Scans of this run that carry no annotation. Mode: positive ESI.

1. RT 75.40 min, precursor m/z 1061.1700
1043.4545 ... 100.0
1025.5076 ... 11.5
1044.4436 ... 6.9
1026.4003 ... 6.7
1042.6295 ... 4.8
1012.1838 ... 2.4
1029.5458 ... 2.3
1001.2761 ... 2.1
1008.5952 ... 2.0
1017.3164 ... 1.9

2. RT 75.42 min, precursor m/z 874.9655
858.1567 ... 100.0
857.0674 ... 39.6
575.8237 ... 23.3
690.0114 ... 15.3
603.7180 ... 8.2
619.0920 ... 7.9
590.8604 ... 7.5
562.9162 ... 6.4
858.7974 ... 4.0
620.1140 ... 3.8

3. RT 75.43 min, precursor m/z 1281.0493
1262.8468 ... 100.0
694.8164 ... 49.0
1027.1550 ... 46.9
1263.9540 ... 41.3
1029.2783 ... 39.1
1221.4082 ... 36.5
1028.1313 ... 34.2
1047.0565 ... 21.8
1234.6285 ... 20.3
1197.1063 ... 16.5

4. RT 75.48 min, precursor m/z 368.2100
132.1337 ... 100.0
326.3893 ... 2.4
283.3427 ... 1.4
327.1872 ... 1.1
322.3444 ... 1.1
241.2730 ... 1.1

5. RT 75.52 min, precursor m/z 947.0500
930.3158 ... 100.0
929.3529 ... 44.2
928.1725 ... 8.2
888.0067 ... 7.6
889.0765 ... 7.0
886.9951 ... 3.7
912.1654 ... 3.2
859.6021 ... 2.9
763.9731 ... 2.4
911.2052 ... 2.3

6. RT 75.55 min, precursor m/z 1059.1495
1042.4191 ... 100.0
1041.2814 ... 76.5
1024.4075 ... 71.7
1006.4508 ... 28.7
1001.1116 ... 18.5
1023.3931 ... 17.0
1017.2533 ... 11.3
999.8118 ... 10.0
911.1530 ... 9.0
983.5841 ... 8.7

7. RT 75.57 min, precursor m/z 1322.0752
1305.7039 ... 100.0
1304.8116 ... 70.2
1263.7549 ... 50.5
1265.3931 ... 30.7
1262.5771 ... 22.6
1249.6282 ... 18.6
868.1628 ... 16.6
1291.3668 ... 16.2
1236.7235 ... 14.1
1276.6978 ... 13.4

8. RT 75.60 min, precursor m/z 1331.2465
1315.6044 ... 100.0
887.3333 ... 6.6
899.1362 ... 5.8
724.7635 ... 5.7
1316.3035 ... 5.6
750.1000 ... 5.2
954.2291 ... 5.2
512.1956 ... 5.1
667.1332 ... 5.0
1046.3976 ... 4.8

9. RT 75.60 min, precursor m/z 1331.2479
1314.5908 ... 100.0
666.0413 ... 19.8
1158.4993 ... 16.0
960.1758 ... 13.6
886.2845 ... 9.7
1022.3735 ... 9.5
531.5001 ... 9.3
714.0000 ... 8.8
577.5956 ... 8.3
463.6746 ... 7.9

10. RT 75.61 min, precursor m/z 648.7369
648.7366 ... 100.0
647.7260 ... 13.2
648.5066 ... 0.7
648.4568 ... 0.7
648.9554 ... 0.6
648.5530 ... 0.6
648.4057 ... 0.6
649.0042 ... 0.6
649.0555 ... 0.5
648.3569 ... 0.5

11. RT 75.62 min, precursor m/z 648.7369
649.0632 ... 100.0
648.3774 ... 22.4

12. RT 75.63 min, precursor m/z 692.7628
674.9855 ... 100.0
676.0092 ... 62.0
538.7803 ... 27.2
329.1364 ... 16.2
454.7626 ... 10.3
492.7507 ... 6.0

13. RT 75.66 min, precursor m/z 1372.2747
1354.7296 ... 100.0
1353.9645 ... 55.7
1314.5250 ... 25.4
1344.8759 ... 17.6
1328.5568 ... 16.5
1337.0094 ... 15.9
1301.5841 ... 13.6
812.3457 ... 12.7
1045.1058 ... 12.7
1145.0740 ... 11.9

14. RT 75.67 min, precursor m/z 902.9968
886.2760 ... 100.0
885.3337 ... 44.6
591.0094 ... 15.8
603.7827 ... 15.7
646.9932 ... 7.6
591.9716 ... 4.6

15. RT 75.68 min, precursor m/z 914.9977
898.2037 ... 100.0
897.1028 ... 73.0
880.1855 ... 26.7

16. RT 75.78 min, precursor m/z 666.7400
666.7399 ... 100.0
353.3970 ... 90.6
352.3936 ... 69.2
647.7260 ... 50.0
648.7297 ... 17.1
354.4002 ... 11.7
357.3918 ... 10.9
356.3885 ... 8.1
339.3814 ... 3.9
338.3781 ... 3.4

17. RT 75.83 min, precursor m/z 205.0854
149.1680 ... 100.0
135.1482 ... 33.2
162.0819 ... 28.6
159.1722 ... 19.0
188.1630 ... 17.3
136.0779 ... 16.7
95.1179 ... 16.3
164.0838 ... 14.0
145.0531 ... 14.0
188.9387 ... 10.5

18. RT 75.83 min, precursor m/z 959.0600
959.0568 ... 100.0
123.1168 ... 11.2
97.1012 ... 7.2
941.0506 ... 7.2
109.1005 ... 7.1
95.0858 ... 6.6
111.1157 ... 5.4
300.3256 ... 5.2
151.1475 ... 5.1
125.1341 ... 4.9

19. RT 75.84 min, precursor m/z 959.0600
942.3152 ... 100.0
941.4786 ... 45.3
940.7791 ... 21.6
901.2546 ... 11.8
924.3521 ... 5.3
899.2532 ... 3.5
923.5437 ... 3.5
898.3556 ... 3.2
861.1461 ... 3.2
651.0946 ... 2.7

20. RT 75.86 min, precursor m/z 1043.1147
1008.4307 ... 100.0
1026.5176 ... 51.3
1025.4816 ... 37.3
990.5339 ... 12.1
1024.6234 ... 7.9
969.5079 ... 7.2
1007.3538 ... 6.2
983.2563 ... 4.9
985.5514 ... 4.0
538.8815 ... 4.0

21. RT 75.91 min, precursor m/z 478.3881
421.4829 ... 100.0
420.4878 ... 90.6
443.6576 ... 72.8
442.7201 ... 44.6
469.6544 ... 43.9
376.3644 ... 38.0
390.4572 ... 29.7
153.9976 ... 29.7
349.4111 ... 29.0
433.8412 ... 28.7

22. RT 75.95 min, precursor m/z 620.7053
602.7220 ... 100.0

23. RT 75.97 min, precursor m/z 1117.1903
1099.4047 ... 100.0
1040.8947 ... 24.2
642.5448 ... 19.3
1071.8309 ... 19.3
783.0658 ... 18.3
752.5812 ... 17.8
741.9263 ... 17.6
1032.4512 ... 17.3
865.7921 ... 17.0
985.4720 ... 16.9

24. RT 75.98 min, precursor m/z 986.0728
970.3209 ... 100.0
969.4331 ... 50.7
968.6182 ... 14.9
952.3937 ... 8.2
929.1799 ... 7.1
928.2365 ... 6.8
951.4923 ... 5.0
942.0564 ... 4.8
955.3782 ... 3.8
927.1367 ... 3.7

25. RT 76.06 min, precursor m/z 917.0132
900.2303 ... 100.0
899.0294 ... 36.3
857.1594 ... 5.7
875.4453 ... 4.4
882.1364 ... 4.2
858.9006 ... 4.0
829.9666 ... 3.7
907.6310 ... 3.4
873.2344 ... 3.2
881.3116 ... 3.1

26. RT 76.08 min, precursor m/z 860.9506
860.9504 ... 100.0
300.3257 ... 27.8
356.3883 ... 15.7
296.3308 ... 6.8
842.9404 ... 4.6
352.3933 ... 3.4
282.3153 ... 3.1
328.3570 ... 2.0
338.3777 ... 1.8
272.2944 ... 0.7

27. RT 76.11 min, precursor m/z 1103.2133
1085.5330 ... 100.0
1043.2888 ... 34.9
1044.2675 ... 27.7
1057.5963 ... 26.0
721.0660 ... 24.7
820.9922 ... 24.4
542.8021 ... 22.8
1045.4390 ... 22.0
690.9500 ... 21.6
1031.4781 ... 20.0

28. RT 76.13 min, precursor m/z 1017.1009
1000.4221 ... 100.0
999.3646 ... 17.8
957.1533 ... 5.0
973.0221 ... 5.0
979.2500 ... 3.5
1001.3124 ... 3.0
982.4841 ... 2.9
958.0048 ... 2.6
958.8226 ... 2.2
879.0482 ... 2.1

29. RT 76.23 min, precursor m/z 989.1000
972.3044 ... 100.0
971.1361 ... 45.1
953.7159 ... 7.3
928.4393 ... 6.0
969.9447 ... 4.6
689.9683 ... 3.8
925.6226 ... 3.6
904.2932 ... 3.6
929.1702 ... 3.5
954.4181 ... 3.5

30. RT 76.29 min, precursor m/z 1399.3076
1383.7247 ... 100.0
1382.5291 ... 19.9
1287.7386 ... 8.1
1227.3793 ... 6.3
645.8644 ... 6.1
1123.4333 ... 6.0
1245.5505 ... 5.6
1259.5981 ... 5.5
578.8582 ... 5.1
1273.9182 ... 4.9

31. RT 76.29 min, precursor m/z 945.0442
945.0471 ... 100.0
111.1166 ... 9.0
97.1011 ... 8.3
518.7164 ... 5.8
356.3855 ... 5.7
337.8750 ... 5.7
380.6699 ... 5.2
428.2195 ... 5.0
725.2634 ... 4.8
348.8009 ... 4.8

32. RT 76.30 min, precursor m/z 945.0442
928.2570 ... 100.0
927.1937 ... 24.9
926.2112 ... 3.8
885.0857 ... 2.5
886.9536 ... 2.2
910.3530 ... 2.1
783.0027 ... 1.7
860.4561 ... 1.6
605.0858 ... 1.6
859.4147 ... 1.5

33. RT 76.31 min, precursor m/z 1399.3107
1382.7185 ... 100.0
1382.0911 ... 12.2
736.1027 ... 5.4
954.2627 ... 5.2
545.6587 ... 5.0
409.4657 ... 4.9
823.9976 ... 4.7
1300.6200 ... 4.3
667.8764 ... 4.0
986.1882 ... 4.0

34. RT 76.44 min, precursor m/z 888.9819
888.9823 ... 100.0
356.3885 ... 17.9
300.3258 ... 12.4
328.3571 ... 12.2
870.9719 ... 4.7
352.3935 ... 4.5
272.2945 ... 3.4
296.3310 ... 3.1
324.3622 ... 3.0
338.3780 ... 1.9

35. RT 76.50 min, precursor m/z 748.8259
730.9551 ... 100.0
301.0580 ... 20.0
731.9558 ... 13.0
660.9727 ... 11.7
184.1058 ... 6.7
328.3315 ... 6.1
705.7640 ... 5.1
690.8174 ... 4.3
618.9899 ... 4.0
713.9843 ... 3.9

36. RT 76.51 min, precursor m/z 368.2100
350.4337 ... 100.0
132.9108 ... 22.3
310.3186 ... 16.1
332.9602 ... 7.3
213.1566 ... 6.8
239.1348 ... 6.1
279.3503 ... 5.9
323.6674 ... 5.6
294.0334 ... 5.3
326.0203 ... 5.2

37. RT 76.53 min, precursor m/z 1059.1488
184.0731 ... 100.0
1059.1394 ... 10.1
744.0597 ... 3.3
114.9090 ... 2.9
900.7842 ... 2.9
359.7397 ... 2.7
391.9423 ... 2.7
98.9862 ... 2.6

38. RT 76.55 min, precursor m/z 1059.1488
1042.4291 ... 100.0
1041.3822 ... 7.2
1024.3735 ... 3.7
1006.4506 ... 2.1
999.3594 ... 1.7
1023.4164 ... 1.5
802.8768 ... 1.2

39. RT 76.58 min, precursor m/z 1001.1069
983.2683 ... 100.0
984.4395 ... 87.7
966.4744 ... 14.9
941.9586 ... 13.4
941.3120 ... 12.6
959.3530 ... 12.5
957.6428 ... 9.0
965.3481 ... 7.9
356.7185 ... 6.6
938.5769 ... 5.4

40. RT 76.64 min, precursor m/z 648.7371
648.7361 ... 100.0
340.3946 ... 0.7

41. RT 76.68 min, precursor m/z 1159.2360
1141.6964 ... 100.0
1124.4659 ... 33.8
1116.0830 ... 24.7
1036.8660 ... 23.8
759.0331 ... 19.0
991.5354 ... 15.1
1101.4562 ... 14.8
929.9166 ... 14.7
878.4176 ... 14.5
810.9562 ... 14.0

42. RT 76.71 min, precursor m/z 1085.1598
1050.4564 ... 100.0
1068.5316 ... 68.6
1067.5863 ... 40.7
1032.4972 ... 19.8
1066.9698 ... 19.0
1049.5127 ... 17.4
1011.4763 ... 13.8
1027.3826 ... 6.6
832.0564 ... 5.7
833.0046 ... 5.1

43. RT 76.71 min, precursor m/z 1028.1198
1028.1327 ... 100.0
184.0731 ... 49.9
372.8879 ... 9.3
101.0933 ... 9.1
594.3892 ... 8.7
301.2163 ... 8.2
349.7212 ... 7.9
960.4697 ... 7.9
659.4731 ... 7.8
138.0438 ... 7.4

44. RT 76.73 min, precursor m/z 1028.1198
1012.4176 ... 100.0
1011.2797 ... 69.1
969.6284 ... 29.7
994.4231 ... 25.3
998.8645 ... 21.2
970.7697 ... 16.2
971.8109 ... 12.3
992.3517 ... 10.7
777.6281 ... 9.1
755.9409 ... 7.9

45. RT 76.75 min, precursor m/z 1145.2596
1127.6196 ... 100.0
1090.5421 ... 32.4
1089.4634 ... 30.9
1087.6309 ... 16.8
578.0884 ... 15.1
891.7965 ... 13.5
1021.2041 ... 12.9
1113.7354 ... 12.6
1117.6709 ... 12.1
1102.2552 ... 12.1

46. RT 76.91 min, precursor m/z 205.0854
149.1366 ... 100.0
163.0465 ... 77.9
187.2267 ... 43.1
177.1417 ... 13.4
163.8788 ... 8.0
146.0908 ... 6.9
193.2456 ... 4.8
151.9883 ... 3.1
122.0620 ... 2.9
167.9660 ... 2.8

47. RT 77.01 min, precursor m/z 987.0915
970.3401 ... 100.0
969.4536 ... 33.5
968.5511 ... 5.7
971.3628 ... 2.6
951.4326 ... 2.3
929.2505 ... 2.0
900.3481 ... 1.9
978.0806 ... 1.9
782.9526 ... 1.8
927.3549 ... 1.7

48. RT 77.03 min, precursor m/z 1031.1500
1014.4207 ... 100.0
1013.6562 ... 78.9
972.3478 ... 23.5
1012.6447 ... 21.0
970.6896 ... 19.1
996.4270 ... 15.9
797.9211 ... 14.2
663.0206 ... 9.7
983.8518 ... 8.9
697.7798 ... 8.4

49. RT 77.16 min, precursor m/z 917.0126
356.3883 ... 100.0
300.3257 ... 54.2
917.0139 ... 53.9
352.3932 ... 31.6
338.3777 ... 17.3
296.3309 ... 16.0
899.0027 ... 13.6
282.3151 ... 7.4
328.3569 ... 5.1
324.3619 ... 1.7

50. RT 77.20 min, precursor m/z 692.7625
538.8228 ... 100.0
604.9478 ... 18.0
674.9492 ... 10.1
675.9805 ... 9.4
539.7606 ... 2.7
623.0615 ... 1.6
605.8477 ... 1.5
576.8806 ... 1.4

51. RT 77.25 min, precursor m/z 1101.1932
1084.4834 ... 100.0
1083.2778 ... 7.0
1066.4805 ... 2.2
596.1323 ... 1.3
1041.3961 ... 1.2
1042.2206 ... 1.1
1048.4789 ... 1.0

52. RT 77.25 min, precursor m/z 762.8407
356.3881 ... 100.0
184.0730 ... 55.7
762.8448 ... 11.1
185.0766 ... 10.5
338.3772 ... 4.2
186.0775 ... 3.8
300.3254 ... 1.9
124.9991 ... 1.6

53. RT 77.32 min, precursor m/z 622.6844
604.8768 ... 100.0
605.9327 ... 13.9
300.3744 ... 5.8
562.7927 ... 5.6
587.6947 ... 4.5

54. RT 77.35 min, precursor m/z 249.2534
132.1498 ... 100.0
192.1725 ... 2.3
207.2585 ... 1.2

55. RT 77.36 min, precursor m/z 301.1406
301.1408 ... 100.0
240.2319 ... 2.5
282.3148 ... 2.4
244.1796 ... 1.5
277.8237 ... 1.3
245.0766 ... 0.9
283.2040 ... 0.5
140.1425 ... 0.5

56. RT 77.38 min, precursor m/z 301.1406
241.2862 ... 100.0
284.3489 ... 100.0
216.2619 ... 55.0
259.3016 ... 46.0
113.9473 ... 43.4
197.2071 ... 37.9
140.1125 ... 35.7
267.3059 ... 35.5
171.1794 ... 35.0
226.1936 ... 33.2

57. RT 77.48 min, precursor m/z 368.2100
350.3845 ... 100.0
351.3725 ... 41.9
308.3578 ... 26.3
349.4324 ... 22.7
332.3961 ... 18.3
310.3320 ... 16.0
311.2591 ... 12.8
324.3273 ... 11.5
286.0026 ... 7.4
283.3445 ... 7.1

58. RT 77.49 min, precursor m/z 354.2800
103.1370 ... 100.0
175.1769 ... 62.7
175.8153 ... 6.7
335.3576 ... 2.8
294.3558 ... 2.2
119.0844 ... 1.5

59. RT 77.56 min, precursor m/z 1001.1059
983.3733 ... 100.0
984.4193 ... 68.4
942.0093 ... 33.4
940.7957 ... 26.5
942.7572 ... 17.3
957.4977 ... 15.5
915.9092 ... 15.3
731.1918 ... 11.9
958.6764 ... 11.8
637.0508 ... 11.8

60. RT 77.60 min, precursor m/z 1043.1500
1026.4348 ... 100.0
1025.6101 ... 75.0
983.2384 ... 17.7
930.6627 ... 15.5
1024.8531 ... 15.4
958.0399 ... 13.6
1008.3931 ... 10.6
538.8197 ... 9.9
998.0535 ... 9.8
791.2261 ... 9.2

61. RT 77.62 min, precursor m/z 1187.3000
1169.8347 ... 100.0
1127.5701 ... 26.6
823.6338 ... 23.1
1102.2997 ... 21.6
988.5455 ... 19.2
818.2035 ... 18.3
1171.3274 ... 17.9
945.5753 ... 17.2
1170.4645 ... 17.1
821.9956 ... 15.3

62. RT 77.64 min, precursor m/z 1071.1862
1071.1759 ... 100.0
184.0728 ... 16.6
526.8931 ... 11.0
571.3405 ... 10.0
608.2961 ... 9.6
755.9528 ... 9.4
878.0256 ... 9.1
106.9164 ... 9.1
585.6313 ... 9.1
891.4669 ... 8.9

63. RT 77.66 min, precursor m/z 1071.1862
1053.5225 ... 100.0
1054.4281 ... 73.7
1013.4010 ... 25.4
1052.7068 ... 16.9
1035.4248 ... 15.8
1000.0784 ... 10.4
792.9578 ... 9.0
1012.3049 ... 8.7
808.5824 ... 8.5
1028.3346 ... 8.3

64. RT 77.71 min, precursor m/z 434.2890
98.9842 ... 100.0
210.9495 ... 15.9
109.1013 ... 8.3
392.8521 ... 7.3
416.3625 ... 6.9
106.9163 ... 6.5
431.3197 ... 6.5
205.8420 ... 6.5
286.1247 ... 5.8
238.7361 ... 5.8

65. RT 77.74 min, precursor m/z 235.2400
118.1517 ... 100.0
193.1859 ... 11.4
175.1303 ... 4.7
218.2440 ... 3.6
136.0924 ... 3.0
153.1613 ... 2.9
192.2454 ... 2.3
176.1751 ... 1.2
113.1005 ... 1.0

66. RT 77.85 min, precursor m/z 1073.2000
1056.4152 ... 100.0
1055.5134 ... 44.5
1013.3668 ... 30.6
928.1368 ... 14.7
1031.3312 ... 14.5
1054.6050 ... 13.5
1043.4581 ... 11.8
1037.4325 ... 11.6
989.0706 ... 10.2
1039.3756 ... 8.7

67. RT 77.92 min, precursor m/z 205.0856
163.1386 ... 100.0
134.1343 ... 20.1
117.0311 ... 19.5
72.0468 ... 16.7
180.7806 ... 10.7
87.0905 ... 10.3
136.8338 ... 10.1
202.2082 ... 8.1
161.9618 ... 5.3
165.9511 ... 4.6

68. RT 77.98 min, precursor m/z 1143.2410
1126.5514 ... 100.0
1125.6470 ... 54.8
1083.1373 ... 17.4
1107.4960 ... 17.2
1027.8411 ... 13.8
777.8180 ... 13.1
749.8771 ... 12.3
609.1122 ... 11.9
1058.7935 ... 10.6
898.9363 ... 10.5

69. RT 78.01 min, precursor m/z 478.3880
460.5379 ... 100.0
461.4866 ... 64.6
418.4617 ... 30.4
433.4091 ... 27.0
420.3351 ... 24.0
393.2073 ... 23.5
419.3969 ... 19.7
469.6749 ... 18.7
421.3116 ... 17.1
442.3409 ... 16.9

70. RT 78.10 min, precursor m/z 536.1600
299.0615 ... 100.0
281.0509 ... 56.2
415.0360 ... 50.4
476.8696 ... 47.0
149.0447 ... 36.9
417.8566 ... 20.0
359.0279 ... 15.5
167.0553 ... 13.4
344.9760 ... 11.1
503.1062 ... 10.8

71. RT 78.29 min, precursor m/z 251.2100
154.1915 ... 100.0
234.2843 ... 23.2
209.2169 ... 4.7
175.2172 ... 4.1
152.1960 ... 3.3
132.1739 ... 2.1
235.0385 ... 1.5
210.0798 ... 1.3
173.1700 ... 1.1

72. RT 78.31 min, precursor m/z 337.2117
277.2765 ... 100.0
279.3203 ... 82.6
309.3737 ... 52.3
320.3735 ... 43.7
293.2879 ... 31.2
252.2001 ... 22.6
97.0326 ... 20.4
267.3181 ... 17.7
173.1715 ... 17.3
294.2539 ... 16.1

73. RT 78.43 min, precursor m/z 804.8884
804.8900 ... 100.0
356.3881 ... 29.8
184.0730 ... 27.5
300.3257 ... 22.5
296.3300 ... 8.1
142.1226 ... 7.9
680.6307 ... 6.6
786.8786 ... 3.6
133.0852 ... 2.5
185.0784 ... 2.5

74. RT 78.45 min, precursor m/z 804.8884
787.0415 ... 100.0
787.8770 ... 99.5
680.9532 ... 74.3
746.9460 ... 49.1
761.9742 ... 43.8
744.9249 ... 41.5
769.3907 ... 41.4
745.7283 ... 27.2
663.8804 ... 24.8
674.6379 ... 17.8

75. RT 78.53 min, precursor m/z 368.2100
349.8018 ... 100.0
310.2834 ... 91.7
132.8599 ... 67.3
308.3676 ... 64.6
309.3542 ... 28.8
283.3129 ... 18.1
180.8208 ... 15.8
324.7017 ... 15.0
214.8739 ... 12.4
293.1608 ... 10.0

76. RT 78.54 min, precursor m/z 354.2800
103.1404 ... 100.0
175.1538 ... 65.3
336.6590 ... 15.5
335.8441 ... 3.1
175.9198 ... 2.7
267.3303 ... 1.3

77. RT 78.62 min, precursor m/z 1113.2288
1095.3975 ... 100.0
1074.6414 ... 31.1
1053.4125 ... 31.0
1028.4143 ... 29.7
1083.7135 ... 26.2
1081.2098 ... 24.6
1070.1912 ... 22.8
1031.3190 ... 22.7
1077.6742 ... 21.2
645.7850 ... 20.6

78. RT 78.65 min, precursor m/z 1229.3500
1211.7787 ... 100.0
1169.7281 ... 70.1
1212.6936 ... 69.5
1171.4415 ... 62.1
1153.6694 ... 56.1
881.7036 ... 40.2
798.1926 ... 40.2
1199.6986 ... 35.4
1227.5203 ... 33.8
873.3403 ... 33.8

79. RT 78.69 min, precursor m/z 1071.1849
1054.3575 ... 100.0
1053.3101 ... 72.3
1010.9448 ... 20.5
1013.1871 ... 19.7
1035.3517 ... 16.8
986.2314 ... 13.8
908.9058 ... 11.5
865.0087 ... 9.9
997.2289 ... 9.4
1011.8921 ... 8.7

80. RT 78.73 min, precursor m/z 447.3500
289.2188 ... 100.0
431.2644 ... 33.8
307.2892 ... 33.2
429.4864 ... 31.3
430.3965 ... 12.0
99.1270 ... 11.7
389.4296 ... 7.8
387.3481 ... 7.6
235.2192 ... 4.3
149.0736 ... 3.5

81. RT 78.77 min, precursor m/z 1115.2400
1097.5496 ... 100.0
1031.1914 ... 55.3
1106.6818 ... 32.3
1072.2612 ... 32.1
1096.9115 ... 25.2
1053.1722 ... 23.1
1083.3708 ... 23.1
1075.9952 ... 19.9
421.7079 ... 17.5
776.8723 ... 16.6

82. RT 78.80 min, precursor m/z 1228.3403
1210.6069 ... 100.0
1058.6458 ... 39.4
1032.4509 ... 36.1
1199.3888 ... 30.8
1175.6761 ... 28.4
990.3146 ... 28.1
1169.1421 ... 26.5
1168.4847 ... 26.1
1170.5927 ... 24.3
1212.4495 ... 23.1

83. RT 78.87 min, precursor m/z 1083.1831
1083.1906 ... 100.0
184.0732 ... 74.7
899.8002 ... 6.1
95.0852 ... 4.5
260.8006 ... 4.4
430.2658 ... 3.9
454.9305 ... 3.8
534.0821 ... 3.7
396.8473 ... 3.6
185.2347 ... 3.5

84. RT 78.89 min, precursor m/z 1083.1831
1065.5985 ... 100.0
1066.6283 ... 66.4
1024.2487 ... 43.9
1025.5000 ... 31.3
1023.4296 ... 28.4
999.0476 ... 26.0
1064.8405 ... 21.6
998.1385 ... 21.3
1048.3961 ... 15.3
920.9707 ... 15.3

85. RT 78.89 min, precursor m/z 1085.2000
184.0729 ... 100.0
1085.1986 ... 17.5
124.9999 ... 7.1
420.7417 ... 3.5
903.7600 ... 3.0
232.0649 ... 3.0
264.1456 ... 3.0
220.0385 ... 2.8
104.1060 ... 2.8
190.8915 ... 2.8

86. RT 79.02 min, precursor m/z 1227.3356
1209.4609 ... 100.0
1210.8157 ... 53.6
1169.5908 ... 46.0
1143.1185 ... 32.6
1168.3214 ... 29.9
1167.1765 ... 25.9
1197.1768 ... 20.2
1183.6010 ... 17.0
1025.8071 ... 14.2
814.3981 ... 13.4

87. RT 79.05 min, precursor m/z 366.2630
348.3823 ... 100.0
349.4082 ... 38.5
306.0672 ... 35.9
307.2638 ... 25.5
324.3166 ... 22.7
309.2545 ... 18.6
320.2515 ... 17.8
323.3667 ... 11.3
281.0930 ... 10.8
350.3434 ... 10.7

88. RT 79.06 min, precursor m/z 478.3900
419.8524 ... 100.0
418.8552 ... 35.1
322.9143 ... 34.9
360.8387 ... 28.1
304.9036 ... 14.3
359.8427 ... 7.4
102.1278 ... 6.7
263.9013 ... 3.7
437.8620 ... 3.4
281.9110 ... 2.5

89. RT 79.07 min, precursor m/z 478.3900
460.5078 ... 100.0
461.5117 ... 78.0
419.7146 ... 50.4
418.7144 ... 47.0
459.6977 ... 30.1
421.4407 ... 26.2
443.5255 ... 22.1
393.2717 ... 17.3
442.2751 ... 17.0
394.0780 ... 14.1

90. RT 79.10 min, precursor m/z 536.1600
476.8699 ... 100.0
299.0616 ... 74.9
415.0362 ... 41.5
281.0510 ... 40.9
417.8568 ... 39.4
149.0448 ... 27.1
451.8624 ... 13.3
320.9194 ... 13.1
359.0283 ... 11.1
167.0553 ... 10.9

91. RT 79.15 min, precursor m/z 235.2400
138.1763 ... 100.0
193.1343 ... 58.6
153.1669 ... 28.5
135.9577 ... 22.9
218.2788 ... 15.5
174.2221 ... 12.9
176.2284 ... 8.1
194.2278 ... 6.5
163.1306 ... 6.4
219.2509 ... 5.7

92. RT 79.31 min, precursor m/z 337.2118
279.3331 ... 100.0
278.2544 ... 81.2
179.1766 ... 71.3
263.3248 ... 53.3
238.2350 ... 49.8
221.2575 ... 47.2
165.0234 ... 38.6
239.2925 ... 31.5
281.3524 ... 21.9
292.2720 ... 19.8

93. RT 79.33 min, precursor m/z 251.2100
233.2940 ... 100.0
234.2968 ... 61.6
180.2104 ... 27.1
192.2360 ... 15.0
175.1774 ... 11.1
195.2039 ... 10.0
205.1938 ... 6.0
177.2082 ... 3.7
181.1517 ... 3.3
136.1663 ... 2.8

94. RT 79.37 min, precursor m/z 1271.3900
1213.6138 ... 100.0
1253.9303 ... 62.9
1269.8136 ... 59.2
694.9319 ... 36.1
1254.8044 ... 35.7
1109.9417 ... 34.9
924.0267 ... 23.3
1083.8246 ... 22.7
1262.1765 ... 22.0
1109.1807 ... 21.4

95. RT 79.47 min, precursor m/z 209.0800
191.1302 ... 100.0
149.0881 ... 51.5
167.0903 ... 33.2
152.1778 ... 28.4
151.1685 ... 11.6
163.0878 ... 4.9
153.1502 ... 3.8
167.9243 ... 3.7
181.1731 ... 2.3
150.0952 ... 2.1

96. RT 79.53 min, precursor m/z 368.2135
308.3363 ... 100.0
310.2668 ... 70.2
324.6506 ... 32.3
292.3099 ... 26.8
283.1385 ... 23.0
270.3083 ... 20.0
309.2921 ... 19.7
358.9172 ... 16.1
103.1040 ... 12.4
183.1459 ... 12.0

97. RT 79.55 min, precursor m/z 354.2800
175.2209 ... 100.0
337.4034 ... 73.8
336.4123 ... 26.6
294.3083 ... 2.9
295.1742 ... 2.9
296.3175 ... 1.8
267.1650 ... 1.8
270.2091 ... 1.8
269.0645 ... 1.7
334.7382 ... 1.6

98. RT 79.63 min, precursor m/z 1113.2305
1095.5590 ... 100.0
1096.4375 ... 37.5
1054.2104 ... 33.2
1054.8783 ... 25.9
860.4211 ... 24.0
1025.1252 ... 20.9
1026.7902 ... 19.3
605.8178 ... 17.0
745.9989 ... 16.1
973.4838 ... 15.0

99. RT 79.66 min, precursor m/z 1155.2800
1137.6947 ... 100.0
1096.2274 ... 42.5
1070.8513 ... 34.9
1070.1635 ... 32.1
1110.5055 ... 21.9
1045.0430 ... 20.9
1095.3452 ... 19.7
970.6117 ... 18.6
791.2692 ... 16.9
1067.6382 ... 15.1

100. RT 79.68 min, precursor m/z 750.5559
707.7560 ... 100.0
733.0020 ... 21.0
626.8918 ... 13.4
690.9438 ... 12.5
731.9691 ... 7.5
734.1135 ... 6.7
690.2535 ... 6.2
692.6936 ... 5.5
678.5083 ... 5.4
665.4368 ... 5.3

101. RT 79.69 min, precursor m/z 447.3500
149.0233 ... 100.0
361.0260 ... 15.7
235.1407 ... 12.3
137.1308 ... 8.1
123.1163 ... 8.1
230.1530 ... 6.5
167.0378 ... 6.4
335.1761 ... 6.2
135.0823 ... 6.0
166.7943 ... 5.7

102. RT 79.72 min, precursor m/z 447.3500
289.1889 ... 100.0
141.1286 ... 47.9
431.3087 ... 36.0
307.3843 ... 25.8
430.5086 ... 12.6
99.1151 ... 11.6
387.2311 ... 8.3
235.2949 ... 6.5
389.2660 ... 6.4
141.8150 ... 5.3

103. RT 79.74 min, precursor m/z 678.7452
661.0320 ... 100.0
661.7463 ... 76.0
662.7115 ... 13.7
618.7952 ... 6.5
620.9164 ... 6.0
594.3432 ... 5.7
593.2938 ... 4.7
184.1574 ... 4.7
619.8373 ... 4.6
643.8397 ... 3.6

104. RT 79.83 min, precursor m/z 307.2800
247.3115 ... 100.0
249.3133 ... 44.5
271.3234 ... 40.5
149.1800 ... 31.6
248.2878 ... 27.1
139.1067 ... 23.6
191.1709 ... 23.2
154.0018 ... 22.4
208.2290 ... 15.3
245.1798 ... 13.8

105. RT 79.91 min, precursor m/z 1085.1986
184.0730 ... 100.0
1085.1979 ... 24.3
98.8574 ... 3.3
963.6255 ... 3.0
520.9578 ... 3.0
343.0726 ... 2.9
796.0697 ... 2.9
919.9635 ... 2.9
182.8825 ... 2.7
684.1542 ... 2.7

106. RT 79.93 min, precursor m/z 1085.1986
1067.4292 ... 100.0
1068.4625 ... 74.0
1026.3022 ... 29.6
1000.1136 ... 17.0
1001.0182 ... 16.5
1025.4742 ... 16.2
755.2295 ... 14.9
820.0776 ... 14.6
1069.3779 ... 14.3
823.7328 ... 13.6

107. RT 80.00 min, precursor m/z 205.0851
149.0933 ... 100.0
187.2156 ... 22.2
147.1404 ... 20.9
164.1991 ... 19.3
121.1073 ... 10.8
161.2045 ... 9.8
161.9744 ... 5.9
188.2381 ... 5.1
95.1078 ... 3.2
180.9290 ... 3.1

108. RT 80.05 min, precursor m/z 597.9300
580.6851 ... 100.0
579.7299 ... 64.7
538.2144 ... 58.6
581.7520 ... 48.2
513.3995 ... 37.2
539.9204 ... 36.9
540.7184 ... 31.1
537.0406 ... 16.5
555.5600 ... 15.2
512.5437 ... 15.0

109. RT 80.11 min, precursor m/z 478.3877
419.8524 ... 100.0
360.8389 ... 45.5
322.9146 ... 36.3
102.1278 ... 16.7
418.8557 ... 14.8
304.9036 ... 14.4
263.9003 ... 7.7
167.9934 ... 7.4
359.8432 ... 5.3
109.1009 ... 4.3

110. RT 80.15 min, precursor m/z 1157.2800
1139.4706 ... 100.0
1140.6282 ... 66.4
1072.1716 ... 51.5
1111.5236 ... 47.0
1098.2240 ... 37.3
1109.8301 ... 34.0
1097.4812 ... 32.0
594.8130 ... 29.3
847.9668 ... 28.3
902.8717 ... 28.2

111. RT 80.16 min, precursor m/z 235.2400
118.1523 ... 100.0
178.2143 ... 27.2
193.1616 ... 14.7
132.1762 ... 10.0
218.2627 ... 5.3
136.1579 ... 4.6
194.0161 ... 1.7

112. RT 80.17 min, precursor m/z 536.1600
476.8698 ... 100.0
299.0615 ... 97.9
281.0509 ... 58.9
415.0360 ... 52.5
417.8567 ... 42.3
149.0447 ... 40.3
359.0283 ... 16.5
320.9191 ... 14.9
167.0552 ... 13.7
344.9757 ... 13.5

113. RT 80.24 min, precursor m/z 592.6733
574.9615 ... 100.0
575.7904 ... 49.6
533.7083 ... 26.9
507.7306 ... 22.1
556.8162 ... 21.5
532.8623 ... 15.8
508.4362 ... 13.5
459.8836 ... 11.7
338.3959 ... 11.3
557.7768 ... 10.8

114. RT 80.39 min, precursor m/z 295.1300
235.2575 ... 100.0
220.2672 ... 67.0
253.2161 ... 45.3
249.2862 ... 45.2
251.3120 ... 19.3
100.0415 ... 17.5
239.2437 ... 15.5
221.2385 ... 15.2
207.1693 ... 15.1
263.8185 ... 12.9

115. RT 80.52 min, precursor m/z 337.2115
319.3886 ... 100.0
277.2945 ... 23.4
279.2999 ... 10.6
291.3377 ... 10.1
301.3257 ... 10.1
253.2552 ... 9.7
179.1404 ... 9.1
295.3280 ... 8.5
281.2197 ... 7.6
239.2237 ... 6.4

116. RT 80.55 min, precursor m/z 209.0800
191.1030 ... 100.0
149.0648 ... 55.7
167.1297 ... 35.8
152.1890 ... 18.4
192.2221 ... 13.3
112.1116 ... 6.0
153.1502 ... 4.6
150.1420 ... 3.1
124.0688 ... 2.0
135.1796 ... 1.9

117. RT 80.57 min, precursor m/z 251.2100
233.2916 ... 100.0
191.2379 ... 52.0
124.1600 ... 39.4
139.1703 ... 24.8
209.2377 ... 17.0
195.2291 ... 12.1
117.1208 ... 10.2
175.2044 ... 10.0
135.0702 ... 7.2
159.1982 ... 5.1

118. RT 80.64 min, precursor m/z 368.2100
132.1726 ... 100.0
351.4301 ... 9.3
308.3331 ... 6.0
349.6643 ... 3.9
309.3858 ... 2.4
132.8275 ... 1.8
294.3639 ... 1.8
323.7566 ... 1.5
336.2684 ... 1.4
334.8104 ... 1.0

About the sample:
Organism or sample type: Homo sapiens
Instrument: LTQ Orbitrap Velos
Time: 48 h
Method: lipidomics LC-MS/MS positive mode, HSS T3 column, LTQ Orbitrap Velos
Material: primary human airway epithelial cells
Treatment: mock infection
Data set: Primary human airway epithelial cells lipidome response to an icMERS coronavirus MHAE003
